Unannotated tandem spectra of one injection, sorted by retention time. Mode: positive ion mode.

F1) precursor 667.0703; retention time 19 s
189.9594:67, 267.9410:53, 268.9282:56, 308.8478:56
314.9938:52, 316.8247:66, 376.9990:62, 446.9223:52
478.0094:115, 480.8504:66, 516.5529:53, 528.8688:53
540.0051:119, 541.0048:66, 542.0195:80, 579.9191:64
596.0723:60, 620.3094:69, 622.0297:999, 622.4237:60
623.0404:238, 624.0454:82

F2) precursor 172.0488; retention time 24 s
53.0616:999, 93.0580:829, 121.0859:914, 134.9962:532
136.1168:935, 145.0818:616, 146.0668:744

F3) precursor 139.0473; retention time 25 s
60.9818:66, 67.9066:84, 71.8866:80, 93.0435:626
93.1117:53, 94.0449:329, 96.0455:69, 110.0285:42
110.9042:99, 116.9918:80, 121.0386:999, 121.1275:42
122.0375:88, 123.0369:62

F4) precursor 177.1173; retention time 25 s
84.9825:78, 91.0539:89, 92.0440:96, 93.0560:61
98.1008:57, 105.9431:43, 117.0585:85, 118.0504:85
119.0586:57, 120.0618:70, 131.0631:437, 132.0617:63
133.0806:72, 134.0988:98, 143.0613:81, 144.0595:105
150.8153:50, 159.0935:999, 160.0947:215, 161.0962:63
162.0937:109, 163.0496:50

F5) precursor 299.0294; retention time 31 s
132.0619:69, 135.1165:48, 143.0734:65, 145.1479:59
157.2020:80, 180.9805:69, 181.9870:67, 198.9908:999
199.9978:149, 200.9908:601, 208.9910:632, 209.9828:63
210.0084:78, 210.9907:202, 211.9893:48, 221.0320:67

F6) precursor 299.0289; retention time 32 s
76.9521:42, 119.0606:97, 161.0146:93, 180.9806:194
182.9755:72, 198.7638:63, 198.9930:999, 199.9978:158
200.9965:260, 201.9982:76, 208.9887:370, 209.9921:91
210.7940:61, 210.9884:173, 211.0196:74, 211.9870:44
299.0274:74

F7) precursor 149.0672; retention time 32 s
97.9788:135, 102.9476:95, 104.0452:90, 119.0508:151
131.0609:999, 132.0620:127, 133.0670:117, 133.0831:64

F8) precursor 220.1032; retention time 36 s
84.9422:50, 107.0535:43, 119.0616:48, 123.0811:46
133.0634:80, 139.9884:58, 146.0725:631, 146.0970:49
146.8996:45, 147.0796:999, 148.0843:175, 157.0673:53
157.9483:45, 159.0797:77, 160.0873:607, 161.0903:164
174.1066:131, 175.1051:46, 175.8744:52, 202.0978:204
203.1018:45, 205.0904:57

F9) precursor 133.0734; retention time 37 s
91.0402:7, 92.0490:119, 93.0505:19, 117.0445:6
118.0519:44, 119.0568:5, 131.0593:32, 133.0766:999

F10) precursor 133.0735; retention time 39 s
58.9261:10, 59.0789:7, 90.9730:7, 92.0485:203
93.0512:37, 96.0650:8, 99.9730:8, 104.0509:11
109.8534:7, 118.0525:55, 131.0595:36, 133.0762:999

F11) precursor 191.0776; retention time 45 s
60.9663:26, 70.1004:28, 75.0588:22, 92.0472:27
97.9670:23, 98.9773:25, 104.0544:23, 108.0868:22
115.0406:28, 118.0658:25, 119.0597:83, 131.0601:999
132.0639:129, 132.9133:24, 133.0665:22, 145.0765:305
146.0794:57, 150.9644:26, 161.1109:23, 173.0727:363
174.0725:46, 175.0683:22

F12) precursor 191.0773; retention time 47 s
55.9391:49, 92.9180:68, 104.0460:147, 105.0526:106
118.0612:51, 119.0586:90, 131.0594:989, 132.0631:225
142.9544:113, 144.8772:66, 145.0773:350, 145.0981:160
146.0837:78, 149.0185:90, 151.0255:45, 160.0596:70
161.0827:94, 173.0710:999, 174.0760:184, 175.0841:66
191.0797:129

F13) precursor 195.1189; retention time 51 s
104.0473:382, 105.9779:40, 131.0590:999, 131.9019:26
132.0607:77, 132.9566:125, 152.1026:47

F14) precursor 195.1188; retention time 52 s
87.0816:150, 98.9872:99, 104.0516:117, 109.0482:117
114.9510:117, 127.0753:111, 127.9016:153, 131.0587:999
131.1229:48, 132.0633:384, 132.9514:120, 133.0738:132
142.9781:147, 146.0908:129

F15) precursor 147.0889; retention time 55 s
54.9971:52, 56.9717:42, 72.8747:56, 77.9953:54
79.8930:55, 82.9924:42, 92.0470:88, 103.8799:53
104.0502:41, 106.0517:48, 107.9070:46, 117.1361:39
119.0607:250, 121.9870:64, 129.0489:47, 131.0609:500
131.0924:38, 132.0673:999, 133.0694:215, 147.0923:689

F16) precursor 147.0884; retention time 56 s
104.0507:43, 119.0589:134, 131.0604:495, 132.0684:999
133.0711:88, 147.0918:415

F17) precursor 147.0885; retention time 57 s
92.0466:29, 119.0602:103, 131.0601:570, 132.0684:999
133.0696:55

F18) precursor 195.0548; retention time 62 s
67.9558:93, 92.8701:67, 98.9734:77, 100.9797:99
105.0445:67, 106.0518:136, 117.0434:136, 118.0503:221
122.0014:123, 123.0125:71, 124.0050:62, 132.9568:73
144.0719:64, 145.9659:71, 149.0135:328, 150.0251:999
151.0337:485, 152.0142:68, 152.0370:80, 164.0391:68
177.0510:216, 195.0584:428

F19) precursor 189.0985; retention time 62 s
75.0467:90, 80.8737:95, 104.0485:295, 105.9391:83
116.0367:73, 119.0632:162, 130.9239:103, 131.0610:999
132.0675:731, 132.9706:78, 133.0728:122, 141.1389:75
145.0764:392, 146.0815:137, 147.0876:75, 150.9620:73
156.0699:98, 159.1150:73, 169.0741:70, 171.0869:101
173.1109:72, 175.0893:88

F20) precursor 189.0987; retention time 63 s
59.9349:37, 67.0522:41, 97.0969:35, 104.0469:97
117.8906:37, 119.0589:104, 131.0600:999, 132.0670:774
133.0718:69, 142.9567:39, 144.0635:37, 145.0376:41
145.0757:622, 146.0817:100, 156.0685:52, 156.0985:40
159.0900:35, 161.1104:39, 171.0930:54, 173.1099:63
174.0804:45, 175.2262:37

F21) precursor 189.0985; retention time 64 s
104.0502:47, 108.1074:53, 115.0406:48, 119.0600:143
120.9634:54, 131.0604:999, 131.9224:50, 132.0674:739
133.0730:197, 142.0712:52, 145.0781:344, 146.0572:58
146.0828:236, 147.0865:86, 156.0706:138, 156.0893:56
157.0711:79, 158.0875:75, 159.0949:55, 161.1306:59
171.0899:92, 173.1047:55

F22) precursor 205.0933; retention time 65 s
91.1077:58, 96.1315:50, 118.0642:134, 119.0572:48
131.0568:144, 132.0697:273, 133.0745:112, 134.0667:57
142.9615:72, 143.0757:72, 143.9428:54, 145.0745:109
146.0565:68, 149.0015:51, 158.0836:62, 159.0918:999
160.0971:117, 169.0792:59, 176.0484:64, 180.9876:62
187.0878:331, 188.0897:82

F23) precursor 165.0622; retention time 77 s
62.9749:90, 68.0624:67, 91.9010:44, 92.0116:71
92.0476:376, 93.0532:67, 104.1414:46, 108.0684:74
108.9133:61, 109.0741:999, 110.0789:49, 111.0823:54
119.0605:331, 120.0642:77, 137.0767:54

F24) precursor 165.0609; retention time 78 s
50.0432:105, 65.9769:83, 74.0885:70, 92.0481:406
93.0522:79, 108.0682:41, 109.0747:999, 110.0793:151
119.0589:776, 119.0898:103, 120.0618:72, 145.0687:58
147.0731:72, 148.0660:108

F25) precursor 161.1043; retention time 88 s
80.8844:27, 84.9752:42, 87.9168:36, 101.1296:35
107.9876:38, 109.1085:32, 118.0547:36, 119.0571:93
119.0855:35, 120.0618:46, 127.0058:46, 131.0582:34
132.0618:40, 137.9675:43, 140.9688:32, 145.0352:42
145.0753:999, 145.8622:30, 146.0823:482, 147.0873:45
147.9816:22

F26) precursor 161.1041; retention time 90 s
48.9783:43, 49.9982:37, 52.0108:64, 60.9989:51
79.8877:70, 86.9462:56, 108.1178:37, 118.8404:50
119.0569:161, 120.0510:43, 138.9433:38, 145.0376:38
145.0755:999, 145.1113:46, 146.0831:680, 147.0838:40

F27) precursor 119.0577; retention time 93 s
92.0478:999, 92.0601:857, 93.0464:293, 109.8845:323
117.0520:424

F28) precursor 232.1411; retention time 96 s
104.0827:201, 131.0582:238, 132.9600:184, 134.0665:180
134.0898:201, 142.9497:217, 146.0719:263, 147.0789:999
148.0761:217, 148.9822:180, 149.0914:226, 159.0808:167
172.0921:184, 173.0919:313, 185.1121:171, 186.1053:381
200.1311:247, 201.1257:326, 202.1196:205, 214.1372:381
215.1440:230, 230.1892:201

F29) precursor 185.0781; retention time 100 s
59.9365:265, 77.8865:139, 82.0313:226, 92.0479:169
92.0631:221, 93.9002:169, 94.0409:213, 119.0616:460
122.8760:191, 131.0607:651, 132.0641:247, 134.0552:221
143.0639:217, 158.0732:999, 160.0269:152, 160.0722:117

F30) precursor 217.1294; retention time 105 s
99.0426:134, 104.0482:134, 110.9001:131, 119.0584:134
123.1473:150, 124.9190:155, 131.0639:394, 132.0665:999
132.9568:137, 133.0724:129, 142.9496:152, 145.0753:626
157.0847:137, 158.0876:139, 168.1987:134, 169.0709:163
169.7911:166, 170.0831:131, 171.0906:171, 173.1082:134
187.1250:166, 199.1250:434

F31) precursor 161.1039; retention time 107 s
61.0409:81, 67.9640:63, 73.0038:63, 104.0482:96
107.9422:90, 111.9329:96, 119.0602:73, 120.0619:57
120.9635:70, 131.0603:529, 132.0001:39, 132.0436:59
132.0678:999, 132.1234:26, 132.1693:39, 133.0705:177
145.0772:67, 146.0781:80, 159.0950:67, 161.1069:708

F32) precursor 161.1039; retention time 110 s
104.0449:22, 115.8568:21, 119.0582:54, 131.0598:287
132.0683:999, 133.0703:140, 134.0795:30, 145.0750:59
161.1075:499

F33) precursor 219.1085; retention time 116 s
45.0730:69, 87.9710:70, 98.9761:122, 109.0815:73
116.9877:76, 131.0600:299, 132.0677:532, 133.0699:122
135.0587:140, 145.0763:69, 150.8546:65, 156.0646:76
157.0711:119, 158.0849:245, 159.0976:126, 171.0919:72
172.0896:79, 173.1080:999, 174.1082:227, 201.1037:749
202.1077:221, 217.1319:70

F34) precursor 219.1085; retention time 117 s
97.0617:141, 98.9709:225, 103.0505:105, 119.0589:166
127.0373:128, 131.0591:353, 131.1129:113, 132.0413:154
132.0692:500, 133.0662:200, 133.0876:138, 145.0767:220
158.0773:113, 159.0499:123, 161.1029:118, 163.0142:133
173.1071:999, 174.1156:169, 183.0966:151, 201.1029:484
202.0970:100, 217.1378:115

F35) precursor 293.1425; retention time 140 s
100.1163:120, 131.0537:93, 132.0710:181, 142.9542:81
158.0909:108, 167.8792:91, 172.9175:83, 173.1077:999
174.1110:145, 177.0897:87, 183.0966:91, 201.1039:463
202.1038:235, 203.1243:108, 213.8626:104, 219.1280:93
220.1282:85, 220.9344:135, 232.1485:93, 257.1648:102
258.1658:108, 275.1368:91

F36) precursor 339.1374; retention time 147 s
107.0597:148, 109.0026:161, 159.0543:161, 205.0995:303
218.0953:428, 222.0983:212, 223.0970:877, 237.1166:265
238.1198:999, 249.1176:966, 250.1219:224, 251.1304:265
262.1313:204, 266.1174:443, 267.1145:191, 268.1256:255
275.2027:148, 293.1489:204, 307.1226:161, 311.1477:377
321.1354:652, 322.1407:166

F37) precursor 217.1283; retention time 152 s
65.0705:75, 114.9489:52, 121.1648:70, 131.0614:185
132.0685:999, 132.1098:89, 133.0715:105, 134.0805:97
134.1142:68, 145.0765:463, 156.0703:109, 157.0730:165
158.0833:75, 158.9345:81, 169.0793:75, 170.0866:224
171.0866:87, 184.0988:75, 191.9681:97, 199.1275:425
199.1488:111, 200.1290:95

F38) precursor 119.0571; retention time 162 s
52.1303:34, 75.5524:91, 92.0472:93, 98.8053:73
119.0595:999

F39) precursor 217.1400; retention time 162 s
47.0531:142, 98.9397:181, 131.0591:293, 132.0663:332
132.9522:162, 145.0791:572, 148.0781:285, 157.0672:159
158.0727:190, 160.0822:148, 161.0820:452, 162.0896:656
174.0866:195, 175.0996:195, 176.0992:162, 184.0989:184
199.1142:226, 200.1187:999, 201.1368:527, 202.1252:148
202.1547:148, 213.1621:148

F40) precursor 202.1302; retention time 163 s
119.0588:34, 133.0645:26, 134.0724:29, 146.0717:544
147.0795:999, 148.0822:80, 159.0795:72, 160.0873:343
161.0927:67, 172.0871:46, 173.0949:84, 174.1016:28
185.1064:61, 186.1034:40, 187.1113:50

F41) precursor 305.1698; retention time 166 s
44.9836:326, 62.9229:228, 99.9393:250, 132.0673:521
133.0797:271, 139.1075:255, 145.0777:765, 146.0817:288
147.0927:277, 171.0945:825, 173.1065:505, 179.9459:266
187.1234:429, 211.1344:320, 215.1160:999, 229.1333:375
235.0832:239, 243.1500:315, 243.1903:380, 259.0618:342
262.2074:277, 287.2372:239

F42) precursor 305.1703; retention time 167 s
104.9916:307, 132.0665:343, 133.0716:296, 145.0747:296
146.0827:301, 147.0974:301, 156.0845:301, 159.0966:313
171.0886:319, 173.1066:999, 183.0885:278, 187.1227:307
195.0831:278, 211.0991:609, 214.1535:296, 215.1193:532
230.1320:284, 234.1251:284, 258.0604:349, 276.2065:296
289.1454:609, 290.1477:278

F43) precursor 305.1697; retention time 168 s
119.0676:154, 131.0590:245, 132.0686:324, 133.0774:248
145.0749:548, 146.0830:245, 147.0915:224, 159.0891:148
171.0908:336, 172.1016:163, 173.1086:536, 201.1384:224
209.1142:151, 229.1373:554, 235.0932:245, 242.1641:176
248.1067:348, 263.1295:587, 266.9557:163, 272.1205:160
289.1469:999, 290.1486:200

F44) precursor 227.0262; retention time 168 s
50.9066:112, 117.0427:234, 118.0506:264, 119.0488:109
122.0097:155, 132.0665:109, 138.0214:127, 145.0760:135
149.0181:135, 150.0248:999, 150.8666:147, 151.0277:262
153.0953:119, 169.9753:137, 171.1049:112, 180.9910:646
181.9975:648, 182.9756:191, 183.9938:170, 184.0612:114
187.9776:165, 195.0927:132

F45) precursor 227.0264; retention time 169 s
47.0218:68, 96.0066:72, 106.0481:72, 117.0438:425
118.0505:279, 119.0487:68, 122.0051:151, 132.0825:86
133.0372:66, 137.0173:114, 148.0202:65, 149.0189:326
150.0240:999, 151.0037:61, 152.0268:72, 180.9894:440
181.0600:64, 181.9964:632, 182.9910:122, 183.9928:69
199.1004:68, 227.0233:65

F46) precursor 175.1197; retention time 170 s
119.0598:38, 131.0598:294, 132.0685:999, 133.0718:100
145.0759:136, 146.0812:26

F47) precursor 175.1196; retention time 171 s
92.0455:34, 119.0607:30, 131.0604:387, 132.0678:999
133.0705:90, 134.0779:25, 145.0754:217, 146.0855:32
159.0850:22

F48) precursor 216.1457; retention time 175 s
59.9751:122, 62.8882:150, 98.9747:189, 114.9502:120
132.9598:239, 133.1520:135, 145.0628:115, 145.0792:122
146.0712:273, 147.0757:257, 148.0795:260, 159.0789:209
160.0863:843, 161.0944:999, 162.0976:214, 173.1014:217
173.9599:115, 174.1020:459, 187.1114:222, 200.1188:120
201.1321:433, 207.8538:120

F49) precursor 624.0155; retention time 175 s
393.9696:37, 413.9806:21, 455.9851:22, 475.9875:27
477.9868:27, 540.0066:113, 558.0156:47, 622.0290:999

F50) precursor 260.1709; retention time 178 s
131.0604:116, 132.0680:270, 133.0729:45, 145.0749:204
146.0805:60, 158.0821:22, 159.0919:27, 172.0973:37
173.1072:40, 187.1216:21, 215.1551:398, 216.1586:93
243.1505:999, 244.1547:156

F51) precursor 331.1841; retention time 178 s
107.0825:74, 119.0532:61, 132.0661:264, 133.0755:127
140.9857:83, 145.0777:191, 149.0623:64, 158.0920:67
171.0739:89, 172.1006:66, 174.1084:67, 181.1593:97
184.0986:101, 187.1269:61, 199.1230:999, 200.1275:159
205.9889:67, 213.1370:72, 228.1666:82, 297.0327:71
315.1850:71, 318.3632:61

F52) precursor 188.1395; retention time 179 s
60.0337:104, 62.0379:82, 73.9262:91, 97.0032:87
100.0986:82, 112.9517:83, 120.0731:87, 132.0753:95
133.0811:85, 133.1361:83, 142.1593:89, 143.0713:87
144.0888:108, 146.0960:83, 157.0826:83, 158.0962:173
159.0829:82, 160.1125:999, 161.1142:85, 164.0343:106
173.1186:108, 186.0648:89

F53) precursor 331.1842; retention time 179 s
51.0444:58, 70.0673:47, 105.0346:58, 126.0778:49
131.0590:99, 132.0688:159, 133.0745:102, 145.0803:167
147.0856:68, 149.0600:55, 160.1028:48, 171.0955:57
173.1219:53, 183.0871:80, 185.1087:100, 187.1257:84
199.1246:999, 200.1243:120, 201.1353:58, 219.1060:53
304.1314:56, 331.1884:353

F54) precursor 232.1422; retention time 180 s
75.1020:318, 92.0468:707, 105.0426:362, 130.9605:477
132.0712:407, 134.0461:327, 142.9522:389, 143.0616:345
157.0625:557, 162.0609:371, 164.0519:345, 174.0675:424
183.0860:477, 185.1015:416, 188.1086:380, 191.9794:380
193.0858:354, 214.1413:327, 215.1499:327, 217.1210:999
218.1296:371, 232.1427:787

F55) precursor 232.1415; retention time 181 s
103.0041:476, 114.0679:604, 119.0877:488, 132.0702:674
132.9558:999, 133.0701:651, 137.1093:569, 143.0661:546
147.0587:511, 187.1223:523, 191.9901:662, 200.1165:662
201.1031:476, 208.0829:488, 213.1331:465, 214.1330:465
215.1248:616, 215.1510:523, 217.1238:871, 218.0749:476
230.1676:581, 232.1452:976

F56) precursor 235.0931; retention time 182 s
92.0480:527, 98.9714:999, 119.0616:933, 130.0652:681
131.0582:626, 132.0705:714, 134.9616:637, 136.9952:483
144.0590:549, 145.0711:450, 147.0515:450, 147.9862:472
173.1057:505, 181.0764:560, 187.0842:439, 188.0811:494
192.9695:571, 215.1177:604, 215.1556:889, 229.7790:450
233.0825:516, 233.1248:439

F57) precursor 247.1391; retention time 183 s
119.0596:22, 131.0614:94, 132.0684:462, 133.0742:86
145.0746:227, 146.0828:56, 158.0833:56, 159.0923:23
171.0907:33, 172.0999:39, 173.1093:37, 187.1239:64
188.1273:20, 201.1399:802, 202.1412:59, 211.1252:25
229.1345:999, 230.1354:111, 232.1314:24

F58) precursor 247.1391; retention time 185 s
104.0401:55, 130.9103:58, 131.0609:231, 132.0685:662
133.0736:190, 145.0755:271, 146.0837:117, 147.0877:70
149.1157:58, 166.9194:58, 172.1044:93, 174.1146:59
184.1313:57, 187.1239:144, 201.1386:681, 202.1414:92
211.1203:90, 229.1338:999, 229.1749:143, 229.2228:56
230.1369:177, 245.1587:55

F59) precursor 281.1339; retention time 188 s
106.9260:62, 129.0423:62, 168.0725:71, 178.9576:71
185.8407:76, 195.0817:124, 197.0965:62, 198.8985:65
210.1010:154, 220.1047:73, 221.0829:169, 235.0977:360
236.1054:999, 237.1048:70, 247.0898:118, 248.1095:135
248.1492:70, 251.0269:63, 251.1311:561, 263.1278:232
264.1689:71, 266.1161:94

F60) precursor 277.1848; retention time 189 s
104.0462:102, 131.0620:192, 132.0662:321, 132.9695:96
133.0736:371, 145.0729:240, 148.0885:100, 149.0259:104
157.0770:172, 161.1257:100, 171.0912:125, 171.0985:111
172.1018:94, 183.0348:96, 183.0940:143, 200.1316:102
201.1202:96, 241.1706:362, 258.1627:131, 259.1794:999
260.1863:289, 263.1292:96

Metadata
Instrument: impact
Preparation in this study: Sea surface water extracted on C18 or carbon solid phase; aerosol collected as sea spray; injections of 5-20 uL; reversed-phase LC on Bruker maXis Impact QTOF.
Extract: C18 solid-phase filter
Material: sea surface water
Method: injection 20 uL
Title: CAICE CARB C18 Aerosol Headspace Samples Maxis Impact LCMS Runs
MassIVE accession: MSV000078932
